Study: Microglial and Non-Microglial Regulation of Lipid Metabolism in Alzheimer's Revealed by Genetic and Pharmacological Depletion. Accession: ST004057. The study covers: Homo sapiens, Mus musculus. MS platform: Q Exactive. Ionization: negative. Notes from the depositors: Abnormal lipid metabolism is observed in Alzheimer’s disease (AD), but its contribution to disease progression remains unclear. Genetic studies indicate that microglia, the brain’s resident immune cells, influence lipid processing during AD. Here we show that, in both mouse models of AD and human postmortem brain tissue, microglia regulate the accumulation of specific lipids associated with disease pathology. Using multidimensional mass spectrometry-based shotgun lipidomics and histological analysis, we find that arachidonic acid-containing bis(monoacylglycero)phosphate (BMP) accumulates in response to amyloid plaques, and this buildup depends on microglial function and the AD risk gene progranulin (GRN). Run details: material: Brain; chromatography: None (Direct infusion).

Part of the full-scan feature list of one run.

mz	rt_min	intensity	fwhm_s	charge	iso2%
809.933	1.81	6.6e4	5	-	-
786.927	1.81	6.4e4	4	-	-
689.482	1.81	6.1e4	39	-	-
818.579	1.81	6.1e4	21	-	-
747.432	1.81	6.1e4	9	-	-
628.380	1.81	5.7e4	8	-	-
887.844	1.84	6.1e4	6	-	-
908.636	1.85	9.2e4	58	-	-
746.556	1.85	6.7e4	9	-	-
877.623	1.85	6.5e4	39	-	-
769.499	1.86	8.5e4	17	-	-
754.493	1.86	7.9e4	68	-	-
903.601	1.86	6.3e4	34	-	-
822.558	1.87	1.3e5	32	-	-
560.400	1.90	6.1e4	9	-	-
748.523	1.91	4.0e5	36	-	-
718.525	1.91	7.4e4	5	-	-
809.933	1.91	7.1e4	7	-	-
866.500	1.91	6.1e4	6	-	-
681.500	1.91	6.1e4	7	-	-
904.514	1.91	5.9e4	9	-	-
893.618	1.91	5.9e4	4	-	-
511.371	1.91	5.6e4	5	-	-
787.525	1.92	2.4e5	5	-	-
793.556	1.92	1.0e5	5	-	-
898.485	1.93	7.2e4	20	-	-
670.939	1.93	6.9e4	11	-	-
858.654	1.93	6.2e4	17	-	-
724.429	1.94	8.0e4	44	-	-
851.493	1.94	6.9e4	32	-	-
845.606	1.94	6.4e4	10	-	-
786.927	1.94	5.9e4	9	-	-
814.719	1.95	7.0e4	19	-	-
786.498	1.95	6.6e4	3	-	-
823.540	1.96	6.0e4	17	-	-
781.513	1.97	7.0e4	23	-	-
702.541	1.98	6.7e4	3	-	-
941.916	1.99	6.5e4	4	-	-
872.633	1.99	6.4e4	10	-	-
776.554	2.01	2.1e5	28	-	-
